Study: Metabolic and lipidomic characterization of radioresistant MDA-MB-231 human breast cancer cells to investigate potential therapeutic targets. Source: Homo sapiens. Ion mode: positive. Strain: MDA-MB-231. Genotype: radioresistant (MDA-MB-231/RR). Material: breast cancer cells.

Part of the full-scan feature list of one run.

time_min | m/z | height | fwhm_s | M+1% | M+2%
1.74 | 1010.1 | 4.1e4 | 5 | - | -
1.74 | 782.5 | 4.0e4 | 1 | 58 | -
1.74 | 782.7 | 3.9e4 | 1 | 59 | -
1.74 | 800.0 | 3.8e4 | 9 | - | -
1.74 | 824.2 | 3.5e4 | 6 | - | -
1.75 | 1011.6 | 1.8e5 | 5 | - | -
1.75 | 802.9 | 1.3e5 | 2 | - | -
1.75 | 786.6 | 9.7e4 | 2 | 67 | -
1.75 | 787.0 | 8.8e4 | 2 | 75 | -
1.75 | 800.5 | 7.2e4 | 3 | - | -
1.75 | 819.2 | 6.9e4 | 7 | 60 | -
1.75 | 801.7 | 6.6e4 | 2 | - | -
1.75 | 818.7 | 6.2e4 | 4 | 62 | -
1.75 | 786.0 | 4.5e4 | 2 | - | -
1.75 | 815.1 | 3.7e4 | 6 | 83 | -
1.75 | 610.5 | 3.6e4 | 1 | - | -
1.75 | 1011.0 | 1.9e5 | 2 | 80 | -
1.75 | 506.6 | 1.1e5 | 3 | - | -
1.75 | 585.0 | 8.8e4 | 5 | 51 | -
1.75 | 819.5 | 5.5e4 | 3 | 76 | -
1.75 | 788.7 | 5.2e4 | 5 | - | -
1.75 | 817.7 | 3.9e4 | 3 | - | -
1.75 | 760.0 | 3.6e4 | 2 | - | -
1.75 | 895.3 | 3.6e4 | 2 | - | -
1.76 | 630.7 | 3.6e4 | 3 | - | -
1.77 | 822.9 | 4.6e4 | 8 | 58 | -
1.77 | 614.9 | 4.6e4 | 3 | - | -
1.77 | 1014.2 | 5.0e4 | 2 | 60 | 29
1.77 | 805.4 | 3.7e4 | 5 | - | -
1.77 | 805.9 | 3.7e4 | 2 | - | -
1.78 | 1012.5 | 1.1e5 | 3 | - | -
1.78 | 804.5 | 5.9e4 | 4 | 29 | -
1.78 | 814.6 | 3.9e4 | 4 | - | -
1.78 | 586.0 | 3.7e4 | 4 | - | -
1.78 | 895.7 | 3.7e4 | 2 | - | -
1.78 | 761.8 | 3.5e4 | 6 | 67 | -
1.78 | 803.1 | 1.1e5 | 4 | - | -
1.78 | 786.6 | 8.1e4 | 5 | - | -
1.78 | 802.5 | 8.0e4 | 5 | - | -
1.78 | 800.7 | 8.0e4 | 4 | 81 | -
1.78 | 817.1 | 4.5e4 | 3 | 83 | -
1.78 | 611.1 | 4.5e4 | 6 | 63 | -
1.78 | 594.6 | 3.9e4 | 4 | - | -
1.79 | 787.2 | 8.7e4 | 3 | 69 | -
1.79 | 1009.2 | 4.2e4 | 5 | - | -
1.79 | 507.5 | 4.0e4 | 5 | 53 | -
1.79 | 585.3 | 6.9e4 | 6 | - | -
1.80 | 1011.8 | 1.2e5 | 3 | - | -
1.80 | 804.2 | 8.2e4 | 9 | - | -
1.80 | 818.9 | 8.1e4 | 3 | - | -
1.80 | 803.9 | 7.9e4 | 6 | - | -
1.80 | 761.2 | 4.0e4 | 2 | - | -
1.80 | 820.5 | 3.6e4 | 4 | - | -
1.80 | 1011.3 | 1.9e5 | 3 | - | -
1.80 | 506.7 | 1.1e5 | 5 | 37 | -
1.80 | 801.3 | 8.7e4 | 3 | - | -
1.80 | 1013.6 | 6.1e4 | 5 | - | -
1.80 | 1009.3 | 4.8e4 | 2 | 99 | -
1.80 | 1036.4 | 3.5e4 | 3 | 58 | -
1.81 | 803.5 | 1.2e5 | 6 | - | -
